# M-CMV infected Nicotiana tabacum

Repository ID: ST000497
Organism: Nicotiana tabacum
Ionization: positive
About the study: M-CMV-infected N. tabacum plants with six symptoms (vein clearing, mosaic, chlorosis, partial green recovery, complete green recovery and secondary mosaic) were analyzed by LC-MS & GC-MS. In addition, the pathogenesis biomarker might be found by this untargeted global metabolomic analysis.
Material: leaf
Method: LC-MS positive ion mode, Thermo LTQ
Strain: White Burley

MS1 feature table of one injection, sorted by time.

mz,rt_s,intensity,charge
156.9,1,6.5e4,-
178.0,1,4.8e4,-
281.9,1,4.1e4,-
191.9,1,2.5e4,-
284.9,1,1.3e4,-
295.1,11,1.4e4,-
348.1,31,2.3e4,-
548.6,31,2.3e4,-
458.1,31,2.0e4,-
376.6,31,1.6e4,-
297.0,31,1.4e4,-
464.1,31,1.3e4,-
278.5,32,4.6e4,-
212.6,32,4.4e4,-
262.0,32,3.6e4,-
363.7,32,3.4e4,-
431.6,32,3.4e4,-
481.9,32,3.4e4,-
644.2,32,3.2e4,-
516.0,32,3.2e4,-
364.8,32,2.9e4,-
687.7,32,2.2e4,-
605.3,32,2.1e4,-
539.0,32,2.1e4,-
579.8,32,2.0e4,-
320.3,32,1.7e4,-
540.8,32,1.6e4,-
611.5,32,1.6e4,-
663.3,32,1.4e4,-
745.8,32,1.3e4,-
460.7,32,3.7e4,-
559.1,32,3.5e4,-
705.7,32,3.3e4,-
560.5,32,3.1e4,-
684.2,32,2.8e4,-
702.4,32,2.8e4,-
665.4,32,2.5e4,-
429.4,32,2.5e4,-
695.5,32,2.4e4,-
500.6,32,2.4e4,-
686.0,32,2.4e4,-
332.2,32,2.4e4,-
477.7,32,2.2e4,-
568.3,32,2.2e4,-
525.2,32,2.2e4,-
787.1,32,2.1e4,-
288.1,32,2.1e4,-
596.4,32,2.0e4,-
617.7,32,1.9e4,-
410.7,32,1.9e4,-
878.1,32,1.8e4,-
593.6,32,1.8e4,-
732.1,32,1.7e4,-
614.8,32,1.6e4,-
359.9,32,1.6e4,-
486.3,32,1.6e4,-
409.7,32,1.5e4,-
627.2,32,1.5e4,-
689.9,32,1.4e4,-
490.3,32,1.4e4,-
268.0,32,1.3e4,-
260.9,33,5.4e4,-
148.2,33,5.3e4,-
212.2,33,4.4e4,-
430.3,33,4.3e4,-
573.2,33,4.3e4,-
416.7,33,4.3e4,-
474.9,33,3.7e4,-
286.9,33,3.4e4,-
362.5,33,3.3e4,-
514.1,33,3.3e4,-
418.9,33,3.2e4,-
849.2,33,3.2e4,-
188.0,33,3.1e4,-
558.2,33,3.1e4,-
815.4,33,3.0e4,-
253.4,33,3.0e4,-
658.1,33,2.9e4,-
494.6,33,2.8e4,-
543.9,33,2.8e4,-
360.9,33,2.8e4,-
715.4,33,2.6e4,1
706.9,33,2.6e4,-
305.7,33,2.6e4,-
600.0,33,2.5e4,-
444.1,33,2.5e4,-
536.1,33,2.5e4,-
142.1,33,2.4e4,-
795.3,33,2.3e4,-
238.6,33,2.3e4,-
427.1,33,2.3e4,-
645.1,33,2.3e4,-
631.9,33,2.2e4,-
661.2,33,2.1e4,-
659.8,33,2.1e4,-
944.9,33,2.1e4,-
641.2,33,2.1e4,-
392.9,33,2.0e4,-
306.6,33,2.0e4,-
626.1,33,2.0e4,-
